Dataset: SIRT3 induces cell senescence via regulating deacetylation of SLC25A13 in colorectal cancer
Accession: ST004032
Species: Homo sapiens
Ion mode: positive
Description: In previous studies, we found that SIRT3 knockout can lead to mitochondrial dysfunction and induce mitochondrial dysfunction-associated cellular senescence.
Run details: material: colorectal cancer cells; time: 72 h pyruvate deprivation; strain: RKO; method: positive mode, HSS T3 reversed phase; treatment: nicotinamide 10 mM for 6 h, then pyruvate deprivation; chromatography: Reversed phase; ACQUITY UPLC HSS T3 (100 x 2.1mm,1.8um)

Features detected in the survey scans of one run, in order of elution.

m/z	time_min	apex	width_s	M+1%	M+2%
113.963	11.81	3.9e6	4	-	-
393.738	11.81	2.6e6	5	37	-
196.016	11.81	2.2e6	5	-	-
406.746	11.81	1.9e6	4	34	-
138.995	11.81	1.8e6	5	-	-
152.994	11.81	1.7e6	4	-	-
169.976	11.81	1.6e6	5	-	-
407.754	11.81	1.6e6	4	54	-
104.107	11.81	1.2e6	6	-	-
155.993	11.81	1.1e6	4	-	-
223.987	11.81	1.1e6	7	-	-
97.514	11.81	9.5e5	7	-	-
141.958	11.81	9.1e5	4	-	-
110.520	11.81	8.9e5	5	-	-
288.252	11.81	8.9e5	4	-	-
110.518	11.81	8.9e5	5	-	-
224.011	11.81	7.1e5	5	-	-
282.909	11.81	7.0e5	6	-	-
392.311	11.81	6.1e5	4	-	-
94.045	11.81	5.8e5	4	-	-
88.509	11.81	5.2e5	6	-	-
504.306	11.81	4.9e5	8	-	-
155.991	11.81	4.3e5	11	-	-
153.127	11.81	4.1e5	21	-	-
500.258	11.81	3.5e5	8	-	-
288.768	11.82	1.1e6	4	-	-
278.246	11.82	1.0e6	10	-	-
227.199	11.82	8.3e5	7	-	-
748.608	11.82	4.3e5	19	-	-
334.309	11.82	4.2e5	7	-	-
112.075	11.82	3.9e5	14	-	-
308.293	11.84	2.5e6	14	20	-
234.161	11.84	1.5e6	5	-	-
385.272	11.84	7.5e5	6	-	-
387.045	11.84	3.5e5	5	-	-
79.042	11.84	3.4e5	19	-	-
182.008	11.85	7.6e5	4	-	-
274.126	11.85	5.3e5	6	-	-
987.636	11.87	4.5e6	5	61	23
521.281	11.87	1.7e6	6	63	-
532.277	11.87	1.2e6	6	-	-
270.278	11.87	9.8e5	14	-	-
295.137	11.87	9.2e5	6	35	-
211.208	11.87	9.1e5	19	38	-
273.626	11.87	7.4e5	5	-	-
123.579	11.87	6.6e5	6	-	-
296.138	11.87	5.7e5	6	-	-
290.193	11.87	5.7e5	5	-	-
219.173	11.87	5.4e5	15	-	-
276.622	11.87	4.6e5	5	-	-
479.294	11.88	3.2e6	5	-	-
361.272	11.88	2.2e6	5	-	-
300.270	11.88	1.4e6	7	-	-
278.608	11.88	1.2e6	4	-	-
275.624	11.88	1.0e6	6	-	-
995.604	11.88	8.6e5	4	-	-
337.272	11.88	8.6e5	5	-	-
252.740	11.88	6.7e5	4	-	-
476.312	11.88	6.5e5	11	-	-
253.215	11.88	4.9e5	15	-	-
91.505	11.88	4.6e5	13	-	-
230.210	11.88	3.5e5	7	-	-
485.501	11.90	4.3e6	5	33	-
82.053	11.90	7.0e5	28	-	-
346.273	11.90	4.2e5	9	-	-
400.278	11.91	2.3e6	5	28	-
422.260	11.91	6.6e5	3	-	-
244.226	11.93	1.5e6	5	-	-
454.327	11.93	1.5e6	7	21	-
548.272	11.93	9.9e5	5	-	-
290.608	11.93	7.5e5	6	-	-
364.355	11.93	6.6e5	13	-	-
446.236	11.93	5.0e5	4	-	-
540.444	11.93	4.5e5	7	-	-
440.275	11.94	2.1e6	5	-	-
294.768	11.94	1.7e6	4	-	-
267.763	11.94	1.0e6	4	-	-
242.153	11.94	7.0e5	4	-	-
363.210	11.94	4.8e5	17	-	-
354.335	11.96	3.0e6	15	26	-
129.127	11.96	7.6e5	5	-	-
498.353	11.96	4.1e5	5	-	-
395.361	11.96	4.0e5	11	-	-
170.096	11.97	3.8e6	4	-	-
336.324	11.97	1.2e6	13	-	-
223.168	11.97	4.5e5	7	-	-
413.372	11.97	3.5e5	4	-	-
407.383	11.99	4.4e6	4	29	-
524.272	11.99	2.5e6	5	24	-
278.608	11.99	2.2e6	4	29	-
376.218	11.99	1.0e6	12	39	-
466.290	12.00	2.8e6	4	29	-
436.280	12.00	2.6e6	11	24	-
430.886	12.00	2.4e6	4	-	-
508.374	12.00	2.3e6	22	40	-
227.199	12.00	1.2e6	4	-	-
195.101	12.00	1.1e6	4	-	-
277.215	12.00	7.5e5	7	-	-
269.173	12.00	6.3e5	4	-	-
301.215	12.00	5.4e5	9	-	-
209.189	12.00	5.1e5	4	-	-
155.992	12.00	4.4e5	19	-	-
432.883	12.02	2.0e6	4	-	-
500.272	12.02	1.3e6	6	-	-
299.256	12.02	1.3e6	5	-	-
428.889	12.02	1.1e6	4	-	-
315.043	12.02	9.8e5	11	-	-
434.880	12.02	8.8e5	4	-	-
330.244	12.02	8.5e5	5	-	-
266.608	12.02	8.4e5	5	-	-
287.632	12.02	6.8e5	4	-	-
317.041	12.02	6.4e5	10	-	-
178.068	12.02	6.3e5	4	-	-
493.374	12.02	5.4e5	21	-	-
704.552	12.02	5.0e5	6	-	-
379.352	12.02	5.0e5	17	-	-
399.393	12.02	4.6e5	8	-	-
431.382	12.02	4.5e5	7	-	-
320.254	12.03	1.1e6	4	-	-
309.773	12.03	1.0e6	4	-	-
281.246	12.03	7.6e5	5	-	-
376.317	12.03	6.8e5	11	-	-
590.318	12.03	5.8e5	5	-	-
421.108	12.03	4.1e5	10	-	-
193.158	12.03	3.4e5	5	-	-
228.195	12.05	4.5e6	12	16	-
399.356	12.05	1.1e6	5	-	-
198.184	12.05	7.2e5	12	-	-
208.169	12.05	6.1e5	11	-	-
356.314	12.05	5.1e5	4	-	-
211.168	12.05	3.8e5	11	-	-
226.179	12.06	3.9e6	11	18	-
209.153	12.06	9.6e5	12	-	-
408.307	12.06	6.6e5	8	-	-
191.142	12.06	4.7e5	7	-	-
173.132	12.06	4.5e5	10	-	-
407.754	12.08	1.5e6	10	-	-
289.137	12.08	8.5e5	6	-	-
330.803	12.09	7.9e5	4	-	-
566.319	12.09	6.9e5	5	-	-
158.153	12.09	6.6e5	12	-	-
496.338	12.11	2.3e6	17	-	-
370.330	12.11	1.7e6	3	-	-
406.746	12.11	9.8e5	17	-	-
330.305	12.11	8.8e5	3	-	-
341.303	12.11	5.0e5	11	-	-
99.014	12.11	4.7e5	8	-	-
88.509	12.11	4.4e5	23	-	-
112.519	12.11	4.2e5	4	-	-
123.116	12.11	4.2e5	13	-	-
163.147	12.11	3.9e5	10	-	-
87.174	12.11	3.4e5	22	-	-
149.023	12.12	4.8e6	4	-	-
392.252	12.12	3.7e6	3	-	-
279.158	12.12	3.4e6	5	-	-
307.261	12.12	2.1e6	6	22	-
84.508	12.12	2.1e6	30	-	-
414.234	12.12	1.5e6	3	-	-
513.533	12.12	1.4e6	7	32	-
343.786	12.12	1.3e6	11	-	-
708.541	12.12	1.1e6	21	-	-
705.523	12.12	1.1e6	34	-	-
776.578	12.12	9.2e5	34	-	-
819.604	12.12	8.7e5	22	-	-
394.240	12.12	8.3e5	18	-	-
408.255	12.12	7.8e5	16	-	-
437.310	12.12	7.4e5	3	-	-
420.761	12.12	6.5e5	17	-	-
571.356	12.12	6.5e5	4	-	-
771.567	12.12	4.7e5	22	-	-
147.116	12.12	4.2e5	26	-	-
552.400	12.12	3.7e5	8	-	-
121.101	12.12	3.7e5	10	-	-
257.270	12.14	3.9e6	7	31	-
273.763	12.14	1.3e6	4	30	-
536.368	12.14	9.9e5	23	-	-
691.542	12.14	9.7e5	26	-	-
270.241	12.14	8.0e5	3	-	-
821.619	12.14	6.6e5	15	-	-
279.763	12.14	6.3e5	5	-	-
161.132	12.14	5.7e5	25	-	-
309.650	12.14	4.8e5	7	-	-
356.260	12.14	4.5e5	16	-	-
89.008	12.14	3.9e5	8	-	-
141.958	12.14	3.8e5	10	-	-
221.011	12.14	3.8e5	6	-	-
120.065	12.14	3.6e5	16	-	-
701.555	12.15	5.1e6	32	42	-
675.540	12.15	2.7e6	29	40	-
120.025	12.15	2.0e6	16	-	-
454.314	12.15	1.9e6	3	-	-
181.014	12.15	1.5e6	19	-	-
110.518	12.15	9.9e5	23	-	-
110.520	12.15	9.7e5	15	-	-
112.519	12.15	9.1e5	6	-	-
497.341	12.15	8.3e5	19	-	-
287.632	12.15	7.8e5	6	-	-
98.014	12.15	7.2e5	10	-	-
298.272	12.15	7.1e5	6	-	-
97.514	12.15	6.3e5	15	-	-
757.618	12.15	5.7e5	9	-	-
356.292	12.15	5.6e5	4	-	-
729.587	12.15	5.5e5	25	-	-
211.208	12.15	5.1e5	5	-	-
790.533	12.15	4.8e5	23	-	-
691.507	12.15	4.8e5	19	-	-
679.506	12.15	4.8e5	21	-	-
94.045	12.15	4.4e5	8	-	-
584.470	12.15	4.0e5	8	-	-
368.314	12.15	3.9e5	8	-	-
768.585	12.16	5.4e6	45	-	-
720.549	12.16	3.8e6	36	45	11
342.276	12.16	3.3e6	14	44	-
731.602	12.16	3.1e6	18	65	19
773.584	12.16	2.8e6	35	25	-
834.596	12.16	2.7e6	44	51	-
357.299	12.16	2.7e6	14	44	-
84.508	12.16	2.4e6	5	-	-
296.257	12.16	2.0e6	4	-	-
542.319	12.16	2.0e6	7	29	-
329.268	12.16	1.9e6	16	-	-
141.983	12.16	1.9e6	16	-	-
366.306	12.16	1.7e6	4	37	-
207.017	12.16	1.5e6	18	-	-
90.507	12.16	1.4e6	15	-	-
84.507	12.16	1.2e6	21	-	-
524.370	12.16	1.1e6	14	37	-
717.522	12.16	1.1e6	16	-	-
84.283	12.16	1.1e6	35	-	-
812.540	12.16	9.8e5	16	62	-
436.353	12.16	8.0e5	20	-	-
811.662	12.16	7.8e5	13	-	-
263.236	12.16	7.3e5	11	-	-
350.304	12.16	6.5e5	9	-	-
336.276	12.16	6.3e5	10	-	-
79.840	12.16	6.0e5	32	-	-
673.524	12.16	5.8e5	22	-	-
99.512	12.16	5.8e5	9	-	-
777.582	12.16	5.3e5	15	-	-
783.632	12.16	5.2e5	11	-	-
219.210	12.16	4.8e5	5	-	-
243.210	12.16	4.7e5	10	-	-
77.999	12.16	4.7e5	12	-	-
842.659	12.16	4.1e5	8	-	-
442.352	12.16	4.1e5	15	-	-
78.503	12.16	3.9e5	9	-	-
82.951	12.16	3.9e5	6	-	-
718.534	12.18	5.4e6	21	-	-
692.555	12.18	4.9e6	44	47	-
703.571	12.18	3.9e6	20	36	23
792.585	12.18	3.7e6	36	57	-
81.394	12.18	2.7e6	47	-	-
343.284	12.18	2.5e6	14	-	-
351.281	12.18	2.1e6	11	45	-
333.277	12.18	2.0e6	9	-	-
84.284	12.18	1.9e6	35	-	-
772.617	12.18	1.9e6	21	-	-
241.226	12.18	1.8e6	3	-	-
752.552	12.18	1.8e6	24	-	-
586.332	12.18	1.7e6	4	-	-
81.392	12.18	1.4e6	48	-	-
324.324	12.18	1.4e6	10	-	-
352.290	12.18	1.1e6	10	-	-
776.551	12.18	1.1e6	22	-	-
84.620	12.18	1.1e6	28	-	-
81.505	12.18	1.1e6	48	-	-
689.555	12.18	1.0e6	13	-	-
113.017	12.18	9.2e5	19	-	-
789.608	12.18	8.8e5	30	-	-
84.396	12.18	8.1e5	44	-	-
338.274	12.18	7.8e5	12	-	-
353.297	12.18	7.3e5	14	58	-
91.505	12.18	6.8e5	13	-	-
81.504	12.18	6.7e5	35	-	-
789.543	12.18	5.3e5	9	-	-
81.618	12.18	4.6e5	16	-	-
135.116	12.18	4.2e5	17	-	-
226.011	12.18	3.8e5	19	-	-
716.555	12.19	4.8e6	41	45	-
746.601	12.19	3.8e6	36	-	-
313.272	12.19	2.5e6	5	23	-
704.519	12.19	2.5e6	37	-	-
748.521	12.19	2.3e6	22	-	-
792.549	12.19	2.0e6	23	46	-
690.539	12.19	2.0e6	39	-	-
96.841	12.19	1.6e6	8	-	-
700.524	12.19	1.5e6	22	-	-
818.601	12.19	1.5e6	30	-	-
324.161	12.19	1.4e6	3	-	-
111.522	12.19	1.3e6	17	-	-
425.372	12.19	9.2e5	4	-	-
740.517	12.19	9.0e5	24	-	-
271.286	12.19	8.8e5	8	-	-
476.273	12.19	8.7e5	4	-	-
738.502	12.19	8.4e5	28	-	-
121.023	12.19	7.7e5	15	-	-
478.327	12.19	7.5e5	17	-	-
274.273	12.19	7.2e5	19	-	-
748.609	12.19	6.7e5	12	-	-
111.519	12.19	6.5e5	16	-	-
132.035	12.19	6.5e5	7	-	-
209.012	12.19	5.9e5	24	-	-
408.366	12.19	5.9e5	6	-	-
704.551	12.19	5.6e5	9	-	-
647.509	12.19	4.3e5	11	-	-
131.533	12.21	4.4e6	16	-	-
109.521	12.21	3.7e6	12	-	-
730.535	12.21	3.5e6	36	52	-
105.042	12.21	2.7e6	15	-	-
509.341	12.21	2.2e6	23	-	-
132.531	12.21	1.6e6	12	-	-
678.503	12.21	1.1e6	17	-	-
770.560	12.21	9.8e5	17	-	-
147.085	12.21	7.7e5	10	-	-
99.014	12.21	7.0e5	6	-	-
183.009	12.21	6.6e5	20	-	-
812.605	12.21	5.9e5	42	-	-
816.643	12.21	5.8e5	23	-	-
675.511	12.21	5.7e5	19	-	-
730.569	12.21	5.3e5	19	-	-
82.951	12.21	3.9e5	11	-	-
279.230	12.22	2.8e6	4	-	-
719.538	12.22	2.4e6	22	-	-
242.153	12.22	2.0e6	3	-	-
147.087	12.22	1.6e6	3	-	-
726.535	12.22	1.5e6	21	37	-
219.189	12.22	1.2e6	3	-	-
690.503	12.22	1.0e6	18	-	-
87.399	12.22	8.5e5	30	-	-
334.280	12.22	5.7e5	5	-	-
84.394	12.22	4.7e5	35	-	-
688.487	12.22	4.5e5	12	-	-
87.175	12.22	4.5e5	17	-	-
812.667	12.22	4.1e5	14	-	-
87.510	12.22	4.1e5	19	-	-
174.127	12.24	3.9e6	3	-	-
462.295	12.24	3.0e6	9	33	-
763.591	12.24	1.8e6	22	-	-
512.502	12.24	1.3e6	3	-	-
457.347	12.24	7.4e5	16	-	-
272.221	12.24	6.8e5	4	-	-
452.392	12.24	6.3e5	13	-	-
84.618	12.24	6.0e5	36	-	-
90.091	12.24	4.4e5	36	-	-
388.286	12.24	3.8e5	5	-	-
810.595	12.25	3.4e6	33	53	-
716.519	12.25	2.2e6	23	-	-
747.604	12.25	1.8e6	37	-	-
674.507	12.25	1.2e6	19	-	-
753.557	12.25	9.2e5	21	-	-
770.596	12.25	9.1e5	37	-	-
329.770	12.25	7.8e5	16	-	-
149.098	12.25	6.1e5	64	-	-
765.522	12.25	5.6e5	28	-	-
86.097	12.25	5.6e5	30	-	-
352.791	12.25	5.6e5	20	-	-
798.595	12.25	5.4e5	22	-	-
254.210	12.25	5.3e5	4	-	-
256.226	12.25	5.2e5	5	-	-
312.325	12.25	4.7e5	8	-	-
87.397	12.25	4.6e5	24	-	-
79.022	12.25	4.2e5	15	-	-
772.580	12.27	5.1e6	36	-	-
745.553	12.27	3.8e6	20	-	-
570.353	12.27	3.7e6	7	32	-
341.242	12.27	3.7e6	3	18	-
744.585	12.27	3.6e6	36	51	-
788.603	12.27	3.5e6	31	-	-
766.533	12.27	2.8e6	22	45	-
352.319	12.27	1.6e6	9	-	-
303.230	12.27	1.6e6	4	-	-
722.506	12.27	1.5e6	23	44	-
820.616	12.27	1.1e6	24	-	-
796.611	12.27	1.1e6	36	-	-
743.573	12.27	9.9e5	37	-	-
242.247	12.27	7.7e5	15	-	-
701.527	12.27	6.9e5	16	-	-
837.613	12.27	6.3e5	13	-	-
694.562	12.27	6.2e5	44	-	-
526.289	12.27	4.8e5	7	-	-
741.521	12.27	4.6e5	17	-	-
672.522	12.27	4.5e5	5	-	-
297.241	12.27	3.6e5	3	-	-
175.122	12.28	3.8e6	69	-	-
271.225	12.28	1.5e6	6	-	-
267.171	12.28	1.2e6	3	-	-
773.620	12.28	1.2e6	22	-	-
749.524	12.28	1.1e6	23	-	-
774.537	12.28	7.4e5	16	-	-
534.352	12.28	5.4e5	12	-	-
813.678	12.28	4.9e5	21	-	-
401.340	12.28	4.2e5	10	-	-
739.506	12.28	4.1e5	23	-	-
778.567	12.28	4.1e5	20	-	-
633.451	12.28	4.1e5	3	-	-
860.611	12.28	3.9e5	11	-	-
385.268	12.29	3.3e6	3	-	-
244.226	12.29	3.2e6	3	-	-
88.076	12.29	2.8e6	28	-	-
528.306	12.29	2.7e6	4	-	-
